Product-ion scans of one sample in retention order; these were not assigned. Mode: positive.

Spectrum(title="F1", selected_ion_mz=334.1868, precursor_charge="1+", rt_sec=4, mz_array=[99.1238, 101.0427, 111.0965, 113.0867, 115.1260, 123.1109, 125.0462, 139.0912, 141.0721, 149.1198, 155.1607, 157.1908, 167.1231, 169.2052, 171.1457, 204.1546, 257.2246, 267.1552, 271.1809, 298.9837, 316.0675, 317.0931], intensity_array=[27, 48, 16, 33, 27, 18, 12, 10, 16, 27, 14, 20, 23, 38, 33, 13, 17, 11, 10, 25, 26, 100])

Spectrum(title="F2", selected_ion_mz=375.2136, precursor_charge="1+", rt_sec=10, mz_array=[241.1010, 243.0651, 247.1538, 255.1495, 271.1708, 287.1054, 290.9778, 298.1723, 305.1118, 312.0916, 313.2229, 315.1242, 317.1658, 319.0558, 331.0776, 331.8586, 339.2575, 340.2737, 347.2986, 357.1993, 358.2731, 359.3074], intensity_array=[6, 6, 10, 11, 6, 18, 7, 6, 7, 6, 12, 24, 17, 31, 11, 8, 18, 15, 10, 100, 51, 7])

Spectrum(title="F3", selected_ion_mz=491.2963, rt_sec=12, mz_array=[251.2017, 285.0951, 319.3340, 329.1768, 361.4210, 371.1083, 377.1364, 385.2211, 393.0869, 403.1628, 407.0456, 417.2632, 429.1140, 431.2246, 433.2853, 435.1646, 446.8475, 455.2674, 456.1634, 463.2109, 473.2753, 474.2573], intensity_array=[10, 19, 10, 10, 10, 22, 13, 16, 18, 42, 29, 14, 15, 40, 27, 10, 23, 15, 19, 10, 100, 76])

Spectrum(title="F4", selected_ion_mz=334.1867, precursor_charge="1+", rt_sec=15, mz_array=[95.1043, 97.0604, 99.0562, 101.0648, 109.0705, 111.1196, 113.1025, 115.0983, 123.1188, 141.0703, 149.1298, 155.1502, 157.0078, 167.1395, 169.0536, 171.0910, 204.1853, 257.1194, 267.2059, 299.1481, 316.0756, 317.1254], intensity_array=[8, 32, 21, 42, 26, 13, 28, 22, 15, 11, 23, 8, 17, 14, 24, 29, 9, 14, 8, 16, 25, 100])

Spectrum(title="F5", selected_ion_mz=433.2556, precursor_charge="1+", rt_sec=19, mz_array=[141.1324, 211.1459, 247.0178, 275.1622, 289.0709, 293.2170, 313.2392, 320.8121, 322.8423, 329.0404, 345.1652, 359.1459, 373.1240, 375.2241, 387.1479, 388.2005, 389.1806, 391.1038, 397.1894, 398.2693, 415.2092, 416.1895], intensity_array=[11, 22, 10, 19, 30, 8, 16, 43, 25, 9, 9, 9, 20, 16, 9, 13, 30, 11, 23, 13, 82, 100])

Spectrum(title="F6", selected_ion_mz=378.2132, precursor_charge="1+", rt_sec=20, mz_array=[97.0649, 99.0440, 113.0595, 115.0755, 123.0802, 151.9425, 184.9403, 196.0516, 214.7497, 331.9879], intensity_array=[84, 100, 51, 50, 61, 33, 37, 34, 31, 33])

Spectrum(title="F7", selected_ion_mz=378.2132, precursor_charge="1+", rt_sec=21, mz_array=[97.0915, 99.1294, 101.1264, 111.1491, 113.1106, 123.1022, 137.1418, 139.0790, 157.0833, 171.1557, 207.2025, 293.1076, 299.2804, 301.1452, 318.1510, 318.9684, 334.2554, 334.9186, 342.3734, 343.2731, 360.2165, 361.1649], intensity_array=[15, 14, 15, 13, 20, 24, 9, 9, 26, 13, 9, 20, 8, 13, 16, 14, 13, 12, 13, 23, 85, 100])

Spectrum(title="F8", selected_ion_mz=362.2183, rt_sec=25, mz_array=[95.0662, 99.0521, 101.0193, 111.0588, 113.1334, 123.0384, 140.9970, 157.1146, 232.2629, 274.9917, 277.0589, 285.2332, 298.8915, 302.2362, 303.0688, 305.1201, 319.0868, 327.1607, 344.1598, 345.1526], intensity_array=[5, 13, 5, 7, 6, 6, 6, 12, 4, 4, 7, 6, 5, 10, 6, 6, 3, 15, 20, 100])

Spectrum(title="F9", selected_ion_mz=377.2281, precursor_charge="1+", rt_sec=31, mz_array=[123.0690, 157.0817, 195.2111, 207.1321, 247.0644, 257.1846, 263.1133, 266.9019, 279.1426, 289.1320, 295.0991, 303.0826, 316.9429, 319.1012, 331.3936, 332.1583, 333.2179, 341.1354, 342.2040, 349.0747, 359.1266, 360.1919], intensity_array=[6, 8, 7, 6, 8, 6, 6, 9, 7, 8, 8, 6, 32, 23, 11, 6, 11, 15, 16, 11, 100, 32])

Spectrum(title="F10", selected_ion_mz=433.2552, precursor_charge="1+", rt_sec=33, mz_array=[271.1200, 275.1514, 289.1821, 303.1484, 307.1677, 313.1717, 320.9109, 322.9653, 329.0392, 333.0256, 345.1578, 359.0006, 361.1499, 369.2132, 372.9895, 375.1565, 387.3122, 389.0856, 391.1749, 397.2052, 415.1309, 416.2635], intensity_array=[19, 26, 10, 13, 9, 22, 49, 27, 17, 10, 14, 19, 9, 10, 25, 17, 11, 25, 9, 13, 100, 75])

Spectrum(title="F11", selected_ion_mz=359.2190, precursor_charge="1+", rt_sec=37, mz_array=[123.0744, 137.0413, 173.0783, 191.1974, 211.0186, 213.1724, 215.0984, 227.1141, 239.0625, 255.1213, 271.0972, 285.1339, 286.8521, 299.0329, 301.1231, 313.2009, 315.1234, 323.2130, 324.1441, 329.1622, 341.1962, 342.1827], intensity_array=[12, 7, 8, 10, 9, 11, 9, 9, 13, 14, 31, 34, 7, 45, 17, 29, 12, 25, 16, 8, 100, 79])

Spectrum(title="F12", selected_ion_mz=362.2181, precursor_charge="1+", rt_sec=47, mz_array=[95.0751, 97.1295, 99.0984, 101.1022, 115.1176, 123.1025, 137.1505, 153.1385, 157.1414, 169.1797, 183.0703, 275.0822, 281.1299, 285.2076, 299.2045, 302.1406, 303.1768, 317.3260, 319.2336, 327.1587, 345.1222], intensity_array=[6, 6, 11, 7, 3, 8, 3, 3, 10, 4, 4, 5, 4, 5, 6, 11, 7, 5, 4, 17, 100])

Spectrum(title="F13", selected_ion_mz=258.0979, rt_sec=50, mz_array=[212.9632, 223.1344, 240.1318, 241.1417], intensity_array=[6, 6, 28, 100])

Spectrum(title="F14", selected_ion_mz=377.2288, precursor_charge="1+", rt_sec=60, mz_array=[97.0324, 191.1674, 233.1283, 237.1515, 261.1099, 262.1219, 279.0640, 289.1226, 295.1777, 305.0464, 315.2253, 317.0811, 319.0895, 331.3826, 331.9869, 333.0867, 341.3091, 342.2394, 349.1658, 350.1193, 359.1414, 360.2227], intensity_array=[4, 7, 5, 6, 4, 5, 5, 12, 7, 5, 5, 32, 7, 13, 6, 12, 10, 7, 8, 6, 100, 23])

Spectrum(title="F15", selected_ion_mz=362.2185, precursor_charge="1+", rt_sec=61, mz_array=[99.0045, 109.1338, 111.1235, 113.0805, 115.1435, 123.1328, 142.9749, 157.1298, 181.1240, 215.1137, 277.0780, 285.1320, 299.2552, 302.1551, 303.2005, 304.1671, 305.0821, 317.2769, 318.6893, 327.0406, 344.2177, 345.1388], intensity_array=[14, 4, 6, 7, 4, 11, 4, 10, 4, 5, 4, 7, 6, 10, 6, 4, 6, 5, 5, 20, 26, 100])

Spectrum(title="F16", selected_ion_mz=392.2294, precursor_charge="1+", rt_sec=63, mz_array=[71.0872, 99.0661, 113.1169, 115.0819, 149.0339, 150.0449, 157.0515, 167.1316, 273.0446, 279.1542, 280.0158, 307.0202, 333.0480, 341.1290, 346.3127, 347.1156, 349.0210, 350.9257, 356.1767, 357.2683, 374.2307, 375.0919], intensity_array=[8, 9, 25, 8, 34, 12, 11, 8, 8, 14, 26, 9, 17, 8, 9, 7, 8, 9, 11, 29, 55, 100])

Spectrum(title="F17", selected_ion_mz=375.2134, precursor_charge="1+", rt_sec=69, mz_array=[99.0127, 155.0495, 177.1341, 233.2645, 263.0841, 271.1906, 277.0576, 283.1786, 287.2759, 293.1255, 301.0965, 315.0618, 317.2575, 319.1461, 329.2846, 330.9078, 333.0900, 339.3103, 340.1864, 347.2900, 357.1361, 358.2046], intensity_array=[10, 8, 7, 7, 9, 10, 7, 7, 9, 7, 11, 30, 24, 18, 10, 14, 15, 7, 12, 11, 100, 50])

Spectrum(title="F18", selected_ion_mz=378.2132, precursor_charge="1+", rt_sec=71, mz_array=[99.0708, 111.1480, 113.1490, 115.1324, 123.0837, 124.9912, 154.9834, 157.1822, 169.0453, 183.1158, 248.2647, 293.0118, 315.1473, 318.2006, 319.1181, 320.1146, 333.9926, 341.1153, 342.2770, 343.1457, 360.2498, 361.2239], intensity_array=[27, 20, 12, 14, 20, 17, 11, 22, 11, 8, 10, 22, 22, 23, 16, 15, 10, 9, 13, 42, 75, 100])

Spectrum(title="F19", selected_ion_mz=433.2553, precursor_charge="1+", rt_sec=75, mz_array=[127.1255, 141.0375, 275.0768, 289.2372, 301.0332, 313.2354, 315.1297, 320.9674, 322.9918, 335.2052, 345.2263, 348.3976, 359.2107, 373.1552, 375.1654, 387.3335, 389.1490, 397.2375, 398.3308, 405.2328, 415.1509, 416.2343], intensity_array=[8, 9, 18, 14, 9, 11, 9, 23, 26, 9, 23, 9, 14, 22, 26, 8, 20, 13, 10, 9, 100, 77])

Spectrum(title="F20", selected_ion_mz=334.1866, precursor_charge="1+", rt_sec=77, mz_array=[97.1213, 99.0944, 101.0445, 109.0723, 111.0965, 113.1216, 115.0684, 123.1003, 139.1567, 141.1066, 149.1378, 157.0496, 167.0928, 169.1145, 171.1245, 241.1658, 257.1518, 267.2202, 274.1064, 299.1658, 316.1006, 317.0742], intensity_array=[31, 12, 30, 13, 16, 16, 27, 11, 9, 10, 16, 13, 25, 21, 32, 9, 9, 8, 9, 15, 37, 100])

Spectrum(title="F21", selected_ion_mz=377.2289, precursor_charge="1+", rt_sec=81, mz_array=[111.1327, 123.0933, 158.1854, 165.1537, 191.2157, 227.2759, 263.1640, 289.2280, 291.1279, 303.1555, 316.9792, 317.7413, 319.1687, 331.2692, 333.1600, 334.2278, 335.2339, 341.4236, 342.2416, 349.2379, 359.2789, 360.2353], intensity_array=[5, 6, 5, 6, 5, 5, 6, 15, 6, 5, 34, 5, 14, 8, 20, 6, 10, 9, 14, 12, 100, 28])

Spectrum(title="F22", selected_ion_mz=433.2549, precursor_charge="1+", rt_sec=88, mz_array=[99.1215, 141.0296, 211.1204, 271.1686, 275.2184, 289.0037, 318.8926, 320.9245, 322.9277, 329.0986, 345.1093, 370.1089, 373.1201, 375.1768, 387.1392, 388.9479, 390.0701, 397.3026, 398.2159, 405.1636, 415.2574, 416.2751], intensity_array=[8, 18, 14, 9, 8, 16, 11, 32, 42, 8, 19, 12, 51, 24, 12, 20, 9, 17, 21, 13, 100, 86])

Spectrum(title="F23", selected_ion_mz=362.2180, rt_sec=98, mz_array=[97.1185, 99.0445, 101.1310, 111.1137, 113.1493, 115.0801, 123.1134, 155.1024, 157.1661, 169.1883, 232.2408, 275.2261, 285.1112, 301.3698, 302.2542, 303.2012, 317.2773, 319.2575, 326.3285, 327.1494, 344.0593, 345.1429], intensity_array=[9, 14, 4, 6, 9, 5, 6, 4, 10, 6, 6, 7, 8, 4, 10, 5, 6, 4, 5, 14, 28, 100])

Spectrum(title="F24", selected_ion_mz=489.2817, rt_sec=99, mz_array=[271.0888, 277.2679, 283.1577, 341.1588, 357.1234, 359.1846, 361.3079, 369.2196, 385.0235, 391.1254, 401.1831, 428.9980, 431.1626, 433.2216, 443.3406, 445.1154, 453.2417, 454.3089, 470.2766, 471.2432, 472.1666, 481.0445], intensity_array=[14, 12, 27, 20, 18, 27, 16, 19, 15, 19, 26, 29, 61, 21, 14, 32, 19, 15, 13, 100, 74, 25])

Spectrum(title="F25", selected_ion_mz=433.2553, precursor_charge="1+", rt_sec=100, mz_array=[123.1444, 127.0539, 141.1653, 257.2470, 275.2274, 289.1713, 303.2001, 313.2379, 320.9662, 322.9889, 335.2029, 345.2485, 359.2137, 373.1660, 374.0576, 375.1478, 389.2684, 392.2403, 397.3796, 398.1644, 415.2105, 416.3159], intensity_array=[8, 8, 9, 7, 18, 11, 10, 6, 25, 27, 10, 8, 10, 19, 6, 19, 15, 7, 12, 7, 100, 82])

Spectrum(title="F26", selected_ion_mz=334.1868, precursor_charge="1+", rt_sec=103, mz_array=[97.0090, 101.0423, 109.0485, 111.1525, 113.0432, 115.1359, 123.1269, 131.0921, 139.1461, 141.1273, 149.1089, 155.1304, 157.1162, 167.0726, 169.1324, 171.0639, 204.0885, 257.1548, 273.9871, 299.1572, 316.2220, 317.1243], intensity_array=[40, 41, 24, 23, 32, 27, 16, 11, 11, 15, 17, 18, 17, 21, 35, 37, 10, 17, 10, 32, 40, 100])

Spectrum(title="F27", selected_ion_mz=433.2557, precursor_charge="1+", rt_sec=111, mz_array=[111.1055, 139.1533, 197.1173, 210.9988, 275.2126, 289.0254, 293.1480, 313.1847, 319.0785, 320.9117, 322.9872, 345.1187, 348.0575, 373.1159, 374.1362, 375.2487, 387.3839, 388.1796, 389.0968, 397.1613, 415.2156, 416.2831], intensity_array=[8, 7, 7, 9, 12, 11, 12, 7, 8, 34, 32, 9, 7, 28, 15, 31, 8, 6, 17, 7, 100, 69])

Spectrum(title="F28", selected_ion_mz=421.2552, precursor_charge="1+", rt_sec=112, mz_array=[91.9990, 111.0441, 123.0807, 128.9527, 173.8006, 174.1749, 180.2303, 333.2117, 333.2359, 352.3542, 403.1756], intensity_array=[32, 39, 100, 36, 34, 27, 28, 42, 46, 33, 39])

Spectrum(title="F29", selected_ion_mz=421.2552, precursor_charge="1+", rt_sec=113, mz_array=[122.9530, 159.0746, 264.9746, 319.2728, 321.0879, 331.2885, 333.3066, 339.1849, 347.2678, 349.2649, 350.2287, 358.1302, 361.1319, 362.0618, 363.1911, 375.1134, 376.9326, 385.2242, 386.2763, 391.2812, 403.1975, 404.2050], intensity_array=[8, 5, 4, 7, 6, 5, 15, 6, 14, 4, 4, 4, 33, 4, 15, 7, 12, 12, 8, 6, 100, 21])

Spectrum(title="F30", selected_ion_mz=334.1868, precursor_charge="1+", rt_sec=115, mz_array=[99.0906, 101.0693, 109.1318, 111.1398, 113.0398, 115.0901, 123.1198, 130.9957, 139.1497, 149.0968, 155.1378, 157.1310, 165.0990, 167.0327, 169.1325, 171.0477, 204.0972, 257.1881, 299.2116, 316.2114, 317.1371, 334.1885], intensity_array=[21, 37, 19, 13, 26, 32, 15, 10, 10, 17, 12, 16, 10, 22, 23, 45, 14, 15, 28, 37, 100, 33])

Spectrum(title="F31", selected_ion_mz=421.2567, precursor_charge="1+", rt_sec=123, mz_array=[153.1206, 155.0179, 195.0123, 291.2311, 307.1402, 323.1821, 333.1050, 336.1337, 336.9626, 347.0898, 359.2065, 361.1618, 363.1399, 364.7723, 375.2668, 377.0536, 385.2862, 386.2669, 389.1555, 403.1819, 404.2304, 413.0134], intensity_array=[6, 5, 5, 5, 5, 6, 14, 5, 5, 6, 4, 25, 18, 5, 7, 17, 10, 4, 4, 100, 18, 6])

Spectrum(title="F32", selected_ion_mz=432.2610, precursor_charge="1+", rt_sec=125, mz_array=[127.1369, 211.0146, 275.0946, 289.2122, 313.1580, 320.8268, 323.0356, 335.1155, 345.0995, 346.0917, 373.1239, 373.9645, 375.1721, 387.1513, 389.1534, 398.1503, 400.9628, 406.9608, 415.2111, 416.1924, 422.1838, 424.7906], intensity_array=[14, 12, 11, 11, 17, 36, 18, 15, 9, 8, 34, 8, 12, 10, 15, 20, 8, 9, 72, 100, 10, 13])

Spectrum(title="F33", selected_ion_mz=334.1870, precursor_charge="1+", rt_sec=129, mz_array=[97.0753, 99.0007, 101.0909, 109.0969, 111.0511, 113.0865, 115.1116, 123.0988, 125.1536, 131.1156, 141.1280, 149.0468, 157.0879, 167.0856, 169.0327, 171.1485, 204.0833, 257.2089, 299.1487, 316.1373, 317.1240, 325.3311], intensity_array=[29, 17, 31, 23, 14, 21, 28, 18, 7, 11, 13, 27, 16, 23, 31, 44, 8, 13, 21, 30, 100, 34])

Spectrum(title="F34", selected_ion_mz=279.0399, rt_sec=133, mz_array=[183.0482, 197.0780, 201.0466, 205.0692, 215.0592, 228.9885, 243.0190, 246.9911, 260.9789], intensity_array=[48, 52, 63, 4, 81, 16, 20, 57, 100])

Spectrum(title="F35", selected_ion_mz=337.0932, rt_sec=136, mz_array=[123.1315, 164.8079, 169.1343, 172.0732, 249.2005, 253.1212, 259.2026, 261.2018, 273.1484, 276.9991, 279.1124, 291.2302, 293.0088, 294.1063, 295.1344, 301.1268, 302.2132, 305.0731, 309.2455, 318.2516, 319.1396, 320.1042], intensity_array=[4, 4, 4, 7, 8, 4, 4, 4, 4, 17, 7, 16, 11, 21, 6, 12, 4, 17, 5, 10, 100, 18])

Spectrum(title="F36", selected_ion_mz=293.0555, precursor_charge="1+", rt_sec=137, mz_array=[197.0407, 215.0496, 242.9978, 261.0148, 275.0445], intensity_array=[38, 97, 15, 100, 62])

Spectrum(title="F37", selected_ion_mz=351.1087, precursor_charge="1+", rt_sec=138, mz_array=[144.9954, 163.1081, 173.1204, 192.0375, 209.2609, 210.1176, 211.2036, 212.2608, 219.9800, 245.0602, 265.2671, 287.2711, 291.1693, 293.1181, 308.2873, 315.2556, 318.9160, 323.1736, 331.2815, 332.2066, 333.2770, 334.1434], intensity_array=[5, 10, 6, 5, 5, 100, 57, 9, 4, 5, 8, 7, 27, 22, 7, 14, 5, 7, 14, 49, 63, 12])

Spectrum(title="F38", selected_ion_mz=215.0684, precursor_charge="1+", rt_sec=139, mz_array=[71.0438, 83.0877, 96.9999, 101.0685, 119.0463, 165.0105, 183.0017, 197.0575], intensity_array=[6, 20, 9, 26, 100, 11, 3, 4])

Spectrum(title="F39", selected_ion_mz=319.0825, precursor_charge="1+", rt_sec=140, mz_array=[97.1292, 124.9592, 131.1503, 157.0313, 163.1439, 191.0088, 233.2078, 245.2277, 258.2746, 259.1641, 261.2357, 271.3231, 272.1309, 275.2088, 276.2224, 282.2794, 283.2488, 287.1221, 291.2643, 300.2104, 301.2297, 302.1058], intensity_array=[13, 10, 9, 9, 8, 9, 10, 11, 12, 21, 13, 12, 24, 9, 25, 17, 18, 9, 12, 40, 100, 55])

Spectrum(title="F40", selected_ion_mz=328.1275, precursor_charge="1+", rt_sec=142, mz_array=[114.0855, 132.0658, 133.0716, 134.1665, 177.1137, 178.0983, 215.1794, 221.1969, 222.1606, 239.2005, 240.1269, 246.2078, 256.1548, 266.1573, 282.1947, 283.2014, 284.2647, 292.2453, 293.0947, 296.1862, 310.1331, 311.1544], intensity_array=[15, 4, 46, 32, 17, 23, 6, 8, 15, 6, 9, 12, 7, 8, 10, 22, 6, 5, 11, 4, 37, 100])

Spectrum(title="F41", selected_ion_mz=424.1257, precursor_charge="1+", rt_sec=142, mz_array=[90.0934, 114.0998, 132.0511, 164.1483, 210.1714, 293.0204, 295.1155, 311.2293, 364.3223, 381.3661, 389.2342, 392.1184, 405.7292, 406.3513, 407.2800, 415.4330, 416.3557, 418.3938], intensity_array=[3, 10, 96, 5, 7, 13, 3, 8, 7, 3, 4, 4, 3, 10, 13, 100, 8, 6])

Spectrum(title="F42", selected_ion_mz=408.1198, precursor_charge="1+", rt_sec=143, mz_array=[88.1190, 114.0850, 115.0552, 116.0735, 293.0416, 294.0750, 295.0536, 376.1504, 390.2751, 399.4198], intensity_array=[6, 100, 23, 17, 16, 6, 15, 3, 6, 12])

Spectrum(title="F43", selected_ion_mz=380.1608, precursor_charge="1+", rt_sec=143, mz_array=[88.8729, 123.1603, 166.1547, 172.0055, 218.1096, 261.0987, 262.2275, 267.0415, 293.0755, 304.3144, 308.1189, 316.3142, 320.1632, 322.1181, 334.2404, 344.4284, 348.3121, 350.2476, 361.3719, 362.2418, 363.2471, 371.3055], intensity_array=[7, 12, 9, 8, 8, 14, 7, 42, 100, 8, 8, 9, 35, 10, 6, 8, 41, 6, 23, 84, 31, 68])

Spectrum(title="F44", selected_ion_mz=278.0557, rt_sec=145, mz_array=[200.0414, 218.1788, 219.2405, 220.1091, 232.2040, 236.1518, 246.1478, 259.0982, 260.1438, 261.0265], intensity_array=[5, 5, 6, 6, 3, 4, 20, 4, 29, 100])

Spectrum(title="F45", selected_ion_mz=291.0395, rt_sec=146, mz_array=[164.9686, 212.9958, 258.9713, 273.0696], intensity_array=[3, 71, 100, 6])

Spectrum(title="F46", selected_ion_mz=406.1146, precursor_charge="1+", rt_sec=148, mz_array=[114.0395, 293.0771, 374.1658], intensity_array=[100, 20, 5])

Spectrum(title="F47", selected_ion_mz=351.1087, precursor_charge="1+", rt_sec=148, mz_array=[108.9209, 136.0479, 171.1188, 173.0913, 173.2133, 174.0961, 178.1086, 192.0962, 192.2092, 196.8521, 211.1343, 222.0743, 237.0515, 238.0537, 248.1698, 297.9064], intensity_array=[20, 44, 26, 42, 22, 30, 29, 61, 22, 23, 40, 25, 59, 100, 22, 21])

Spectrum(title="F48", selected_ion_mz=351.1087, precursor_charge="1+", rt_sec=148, mz_array=[133.0821, 136.0953, 137.0507, 175.1167, 177.1813, 178.1153, 210.1882, 211.1600, 218.1526, 223.1696, 237.0309, 238.0403, 249.2016, 263.1226, 291.2358, 293.0592, 297.2648, 304.3251, 308.2857, 319.2545, 332.4130, 333.2848], intensity_array=[6, 20, 14, 12, 4, 5, 36, 22, 6, 9, 91, 100, 12, 6, 22, 24, 5, 15, 8, 15, 28, 38])

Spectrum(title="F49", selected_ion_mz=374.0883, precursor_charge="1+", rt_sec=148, mz_array=[111.0244, 114.0777, 140.1027, 193.0859, 198.8756, 254.2816, 261.0874, 274.9180, 292.1430, 299.1425, 300.2254, 315.2086, 316.2521, 318.1162, 323.2776, 332.7498, 339.0457, 342.2723, 343.1962, 356.2591, 357.2184, 365.1739], intensity_array=[6, 76, 32, 4, 5, 8, 100, 6, 6, 22, 6, 14, 22, 6, 7, 12, 22, 5, 8, 5, 61, 9])

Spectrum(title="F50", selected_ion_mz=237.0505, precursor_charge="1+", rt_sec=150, mz_array=[118.9933, 179.1535, 193.1568, 205.0781, 219.1586, 220.1927], intensity_array=[18, 9, 4, 100, 19, 3])

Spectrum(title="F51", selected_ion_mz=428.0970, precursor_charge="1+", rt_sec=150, mz_array=[195.0421, 226.1301, 293.1353, 295.1563, 315.0331, 345.9957, 368.1324, 410.2344, 411.1199, 420.1454], intensity_array=[4, 3, 4, 3, 100, 11, 4, 6, 4, 4])

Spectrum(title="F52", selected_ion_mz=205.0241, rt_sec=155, mz_array=[89.1131, 97.0307, 103.1262, 121.1548, 131.1720, 145.1152, 147.1280, 149.1504, 160.1588, 163.1121, 167.1411, 172.1548, 173.1439, 175.0166, 177.0942, 188.2024], intensity_array=[3, 5, 3, 4, 44, 7, 7, 10, 6, 8, 22, 100, 30, 12, 17, 55])

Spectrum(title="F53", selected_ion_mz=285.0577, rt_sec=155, mz_array=[104.9924, 225.0364, 225.0861], intensity_array=[80, 100, 3])

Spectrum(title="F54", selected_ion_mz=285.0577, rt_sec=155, mz_array=[104.9772, 203.0706, 225.0035], intensity_array=[27, 4, 100])

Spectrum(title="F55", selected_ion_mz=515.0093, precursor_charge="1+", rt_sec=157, mz_array=[104.9924, 186.9960, 268.9994], intensity_array=[32, 100, 49])

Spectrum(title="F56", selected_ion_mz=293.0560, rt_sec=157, mz_array=[128.9434, 197.0472, 211.0099, 215.0284, 233.0789, 243.0187, 261.0159, 275.0255], intensity_array=[60, 43, 9, 95, 5, 14, 100, 61])

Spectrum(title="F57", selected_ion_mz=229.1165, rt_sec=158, mz_array=[65.0031, 83.1077, 99.0955, 117.0786, 125.0679, 144.9102, 147.0620, 153.1575, 154.0686, 165.0608, 169.1760, 179.0125, 181.0918, 185.1473, 186.0858, 187.1287, 193.1520, 197.0603, 199.0749, 201.0548, 211.0891, 212.1823], intensity_array=[26, 5, 6, 11, 10, 6, 45, 5, 68, 100, 15, 5, 7, 7, 41, 5, 6, 100, 10, 6, 75, 11])

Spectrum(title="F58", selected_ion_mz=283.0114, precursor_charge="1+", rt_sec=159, mz_array=[133.0439, 177.1210, 179.2064, 187.1428, 195.2015, 201.0920, 207.2531, 208.1895, 209.1036, 213.1706, 219.0756, 221.1428, 223.0973, 224.1885, 225.1359, 240.1991, 251.1282, 265.2086, 266.2644], intensity_array=[61, 100, 9, 5, 18, 15, 7, 18, 16, 6, 8, 13, 34, 6, 7, 9, 13, 37, 7])

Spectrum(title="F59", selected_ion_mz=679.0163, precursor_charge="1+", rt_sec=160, mz_array=[104.9924, 186.9959, 268.9993], intensity_array=[11, 47, 100])

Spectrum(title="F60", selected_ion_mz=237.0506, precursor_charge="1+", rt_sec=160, mz_array=[104.1126, 118.9699, 123.0880, 141.1396, 149.1279, 172.8546, 177.1076, 179.2094, 204.2080, 205.0783, 209.1475, 219.2569], intensity_array=[6, 12, 5, 4, 3, 8, 5, 7, 5, 100, 8, 34])

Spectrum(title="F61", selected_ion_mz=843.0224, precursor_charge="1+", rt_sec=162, mz_array=[515.0022, 597.1459, 678.9954, 761.0124], intensity_array=[15, 4, 100, 38])

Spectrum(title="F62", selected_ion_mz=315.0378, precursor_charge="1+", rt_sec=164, mz_array=[104.9900, 138.0092, 154.9700, 156.1767, 169.0321, 169.9911, 187.1121, 213.1570, 233.1012, 283.0056, 283.9980, 297.0983, 315.0404], intensity_array=[1, 3, 2, 2, 2, 7, 1, 2, 1, 23, 1, 1, 100])

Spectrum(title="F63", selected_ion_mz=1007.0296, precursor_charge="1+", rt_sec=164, mz_array=[678.9405, 760.9902, 842.0720, 842.9866, 924.3625, 925.0074], intensity_array=[6, 3, 10, 100, 4, 22])

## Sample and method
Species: Homo sapiens
Instrument: LTQ Velos ETD
Clinical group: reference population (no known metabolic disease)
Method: lipidomics LC-MS/MS positive mode
Material: cerebrospinal fluid
Project: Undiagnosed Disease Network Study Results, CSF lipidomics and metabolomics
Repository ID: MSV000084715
